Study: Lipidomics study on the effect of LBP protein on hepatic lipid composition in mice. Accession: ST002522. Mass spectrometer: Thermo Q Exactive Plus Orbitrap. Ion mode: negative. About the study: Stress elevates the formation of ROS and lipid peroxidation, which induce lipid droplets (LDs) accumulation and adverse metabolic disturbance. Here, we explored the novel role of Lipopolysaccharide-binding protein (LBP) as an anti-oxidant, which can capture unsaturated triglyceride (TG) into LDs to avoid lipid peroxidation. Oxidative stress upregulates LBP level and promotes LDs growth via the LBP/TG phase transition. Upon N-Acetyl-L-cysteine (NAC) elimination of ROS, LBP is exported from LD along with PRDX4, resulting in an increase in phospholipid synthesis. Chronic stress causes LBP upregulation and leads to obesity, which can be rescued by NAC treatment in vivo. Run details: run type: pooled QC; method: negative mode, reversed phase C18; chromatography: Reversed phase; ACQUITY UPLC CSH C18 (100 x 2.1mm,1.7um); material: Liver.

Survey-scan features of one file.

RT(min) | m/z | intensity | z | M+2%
14.80 | 738.662 | 8.6e4 | 1 | -
14.82 | 918.717 | 9.2e4 | 1 | -
14.84 | 985.798 | 1.1e5 | 1 | -
14.84 | 1433.950 | 9.7e4 | 1 | 46
14.89 | 1369.918 | 8.3e4 | 1 | 36
14.92 | 1521.977 | 1.7e5 | 1 | -
14.94 | 299.919 | 1.9e5 | 1 | -
14.94 | 1417.916 | 1.3e5 | 1 | -
14.97 | 1395.934 | 9.3e5 | 1 | 41
14.97 | 1493.946 | 3.3e5 | 1 | -
14.97 | 232.931 | 2.5e5 | 1 | -
14.97 | 1511.920 | 2.2e5 | 1 | -
14.97 | 710.471 | 1.8e5 | 2 | -
14.97 | 229.937 | 1.2e5 | - | -
14.97 | 1186.741 | 9.6e4 | - | -
14.97 | 735.479 | 8.4e4 | 2 | -
14.99 | 1443.932 | 1.0e6 | 1 | -
14.99 | 1039.795 | 1.1e5 | 1 | 25
14.99 | 355.487 | 1.1e5 | 2 | -
14.99 | 1013.781 | 1.0e5 | 1 | -
14.99 | 355.738 | 9.9e4 | - | -
15.01 | 868.740 | 1.0e5 | - | -
15.06 | 680.656 | 5.8e5 | 1 | -
15.06 | 710.667 | 3.9e5 | 1 | -
15.06 | 301.222 | 2.4e5 | - | -
15.08 | 361.991 | 6.0e5 | 2 | -
15.08 | 362.242 | 5.3e5 | - | -
15.08 | 1447.749 | 2.9e5 | 1 | -
15.08 | 1449.182 | 2.7e5 | - | -
15.08 | 362.005 | 2.2e5 | 2 | -
15.08 | 362.256 | 2.0e5 | - | -
15.08 | 1186.344 | 1.5e5 | - | -
15.08 | 818.725 | 1.2e5 | - | -
15.08 | 1447.689 | 1.2e5 | 2 | -
15.08 | 1448.239 | 1.0e5 | 2 | -
15.08 | 362.743 | 8.6e4 | - | -
15.11 | 824.735 | 2.1e5 | 1 | -
15.11 | 1210.850 | 1.6e5 | 2 | -
15.11 | 1449.138 | 1.5e5 | - | -
15.11 | 491.359 | 8.0e4 | - | -
15.13 | 223.028 | 1.5e5 | - | -
15.13 | 1485.917 | 8.8e4 | 1 | -
15.15 | 724.985 | 2.8e5 | - | -
15.15 | 1185.836 | 1.1e5 | - | -
15.15 | 725.486 | 7.5e4 | - | -
15.18 | 844.740 | 6.0e5 | 1 | 21
15.18 | 784.704 | 8.5e4 | - | -
15.22 | 1497.978 | 1.2e6 | 1 | 47
15.22 | 1409.947 | 9.7e4 | 1 | -
15.22 | 1519.964 | 8.9e4 | 1 | -
15.25 | 1435.966 | 5.1e5 | 1 | 42
15.25 | 1537.937 | 2.0e5 | 1 | -
15.25 | 1523.992 | 1.9e5 | 1 | 42
15.27 | 736.487 | 2.5e5 | 2 | -
15.27 | 710.471 | 1.1e5 | - | -
15.27 | 738.508 | 8.3e4 | - | -
15.32 | 838.751 | 1.5e5 | 1 | -
15.34 | 1173.837 | 1.3e5 | 2 | -
15.34 | 1461.979 | 8.9e4 | 1 | -
15.36 | 1500.998 | 4.3e5 | - | -
15.36 | 1198.848 | 1.6e5 | 2 | -
15.36 | 301.223 | 1.2e5 | - | -
15.36 | 1211.852 | 8.6e4 | 2 | -
15.39 | 1397.949 | 6.1e5 | 1 | 42
15.39 | 1446.952 | 3.9e5 | - | -
15.39 | 724.682 | 1.7e5 | 1 | -
15.43 | 1186.844 | 2.5e5 | - | -
15.43 | 223.028 | 1.3e5 | - | -
15.43 | 1539.946 | 8.7e4 | 1 | 38
15.43 | 1148.834 | 7.6e4 | 2 | -
15.43 | 239.060 | 7.5e4 | - | -
15.46 | 1472.965 | 1.3e6 | - | -
15.46 | 1174.847 | 3.9e5 | 2 | -
15.46 | 1161.837 | 2.4e5 | 2 | -
15.46 | 362.760 | 1.1e5 | - | -
15.46 | 1137.331 | 7.5e4 | 2 | -
15.48 | 362.494 | 3.1e5 | 2 | -
15.48 | 711.479 | 2.9e5 | 2 | -
15.48 | 362.745 | 2.7e5 | - | -
15.48 | 1013.829 | 1.8e5 | - | -
15.48 | 1450.193 | 1.7e5 | 1 | -
15.48 | 1449.764 | 1.4e5 | 1 | -
15.48 | 362.509 | 1.2e5 | 2 | -
15.48 | 301.218 | 1.2e5 | - | -
15.48 | 846.756 | 8.9e4 | 1 | -
15.48 | 1487.930 | 7.8e4 | 1 | 41
15.50 | 1164.350 | 1.2e5 | - | -
15.50 | 301.228 | 8.6e4 | - | -
15.53 | 1187.854 | 1.1e6 | 2 | -
15.53 | 1187.350 | 2.9e5 | - | -
15.55 | 737.495 | 5.8e5 | 2 | -
15.55 | 1480.009 | 2.0e5 | - | -
15.57 | 847.684 | 1.0e5 | 1 | -
15.60 | 1199.854 | 4.1e5 | 2 | -
15.60 | 1502.007 | 2.7e5 | 1 | -
15.60 | 1198.849 | 1.0e5 | 2 | -
15.60 | 873.699 | 8.6e4 | 1 | -
15.62 | 820.741 | 6.7e5 | 1 | 16
15.62 | 1212.861 | 2.0e5 | 2 | -
15.62 | 862.682 | 8.8e4 | 1 | -
15.65 | 846.756 | 4.8e5 | 1 | 20
15.65 | 1437.979 | 2.3e5 | 1 | 33
15.65 | 919.745 | 8.6e4 | - | -
15.67 | 1463.997 | 2.2e5 | 1 | 44
15.67 | 223.028 | 1.1e5 | - | -
15.74 | 1175.853 | 4.2e5 | 2 | -
15.74 | 233.930 | 1.8e5 | - | -
15.74 | 872.772 | 1.2e5 | 1 | -
15.76 | 1051.820 | 8.7e4 | - | -
15.76 | 216.006 | 7.6e4 | - | -
15.79 | 1399.964 | 3.2e5 | 1 | 34
15.81 | 1189.364 | 6.4e5 | 2 | -
15.81 | 712.487 | 5.7e5 | 2 | -
15.81 | 1201.868 | 4.9e5 | 2 | -
15.81 | 1214.877 | 1.9e5 | 2 | -
15.81 | 1103.851 | 7.5e4 | - | -
15.83 | 1479.014 | 1.4e6 | 1 | 19
15.83 | 899.715 | 2.5e5 | 1 | 23
15.85 | 1151.853 | 3.4e5 | 2 | -
15.85 | 925.731 | 2.1e5 | 1 | -
15.85 | 1504.023 | 1.3e5 | 1 | -
15.85 | 1150.343 | 1.1e5 | 2 | -
15.85 | 301.218 | 1.0e5 | - | -
15.88 | 738.503 | 7.4e5 | 2 | -
15.88 | 1163.854 | 3.4e5 | 2 | -
15.88 | 822.756 | 7.6e4 | - | -
15.88 | 223.028 | 7.3e4 | - | -
15.90 | 390.870 | 5.6e5 | 1 | 7
15.90 | 229.937 | 3.0e5 | - | -
15.90 | 923.736 | 1.1e5 | - | -
15.90 | 404.922 | 1.0e5 | - | -
15.90 | 848.772 | 9.5e4 | 1 | -
15.92 | 232.931 | 6.0e5 | 1 | -
15.92 | 362.875 | 5.0e5 | 1 | 7
15.92 | 1000.836 | 8.7e4 | - | -
15.94 | 1177.364 | 7.2e5 | 2 | -
15.94 | 1190.371 | 6.5e5 | 2 | -
15.94 | 1175.348 | 2.0e5 | - | -
15.94 | 947.735 | 1.9e5 | 1 | -
15.94 | 1203.882 | 1.6e5 | - | -
15.94 | 973.752 | 1.4e5 | 1 | -
15.99 | 849.698 | 2.4e5 | 1 | -
16.02 | 1466.012 | 9.6e4 | 1 | 44
16.02 | 875.714 | 8.3e4 | 1 | -
16.04 | 223.028 | 1.0e5 | - | -
16.06 | 1427.995 | 1.2e6 | 1 | 40
16.06 | 208.065 | 2.4e5 | - | -
16.06 | 221.902 | 9.7e4 | - | -
16.06 | 248.922 | 8.5e4 | - | -
16.09 | 1401.980 | 5.4e5 | 1 | 40
16.09 | 848.772 | 3.2e5 | 1 | 18
16.09 | 1456.017 | 2.8e5 | - | -
16.09 | 1191.882 | 1.3e5 | 2 | -
16.09 | 874.788 | 9.8e4 | - | -
16.11 | 1178.875 | 2.1e5 | 2 | -
16.13 | 713.495 | 5.8e5 | 2 | -
16.13 | 727.004 | 4.6e5 | - | -
16.13 | 1165.868 | 2.1e5 | 2 | -
16.13 | 727.506 | 1.8e5 | - | -
16.13 | 700.487 | 1.7e5 | 2 | -
16.13 | 740.012 | 1.6e5 | 2 | -
16.13 | 949.751 | 1.3e5 | 1 | -
16.16 | 952.834 | 2.7e5 | 1 | -
16.16 | 1482.032 | 8.9e4 | - | -
16.16 | 1457.021 | 8.3e4 | - | -
16.23 | 1152.861 | 1.3e5 | 2 | -
16.23 | 1151.854 | 1.0e5 | - | -
16.25 | 925.751 | 2.7e5 | 1 | 37
16.25 | 899.735 | 2.0e5 | 1 | 109
16.25 | 1167.378 | 1.2e5 | - | -
16.27 | 1002.851 | 2.7e5 | 1 | -
16.32 | 1095.906 | 2.3e5 | 1 | 26
16.32 | 949.751 | 1.7e5 | 1 | -
16.32 | 1176.860 | 1.5e5 | - | -
16.32 | 1121.921 | 1.5e5 | 1 | 27
16.32 | 976.836 | 1.3e5 | 1 | -
16.32 | 1167.882 | 9.0e4 | - | -
16.32 | 975.767 | 7.4e4 | 1 | -
16.34 | 762.508 | 4.2e5 | 1 | -
16.34 | 1069.891 | 2.2e5 | 1 | 23
16.34 | 851.565 | 2.1e5 | 1 | -
16.34 | 827.565 | 1.6e5 | - | -
16.34 | 742.540 | 1.5e5 | 1 | -
16.34 | 885.551 | 8.0e4 | - | -
16.37 | 1403.995 | 4.9e5 | 1 | 39
16.37 | 701.495 | 1.8e5 | 2 | -
16.37 | 1004.860 | 9.7e4 | 1 | -
16.37 | 715.004 | 8.9e4 | - | -
16.37 | 1180.386 | 8.4e4 | 1 | -
16.39 | 1430.009 | 2.8e5 | 1 | 33
16.41 | 978.850 | 2.0e5 | 1 | 26
16.46 | 928.835 | 4.6e5 | 1 | 20
16.49 | 954.851 | 1.3e6 | 1 | 24
16.49 | 990.851 | 2.5e5 | - | -
16.49 | 902.819 | 2.1e5 | 1 | -
16.49 | 1083.906 | 1.5e5 | 1 | -
16.49 | 1457.029 | 1.4e5 | 1 | -
16.49 | 951.765 | 8.4e4 | 1 | -
16.56 | 901.751 | 3.1e5 | 1 | 20
16.58 | 927.767 | 2.4e5 | 1 | 24
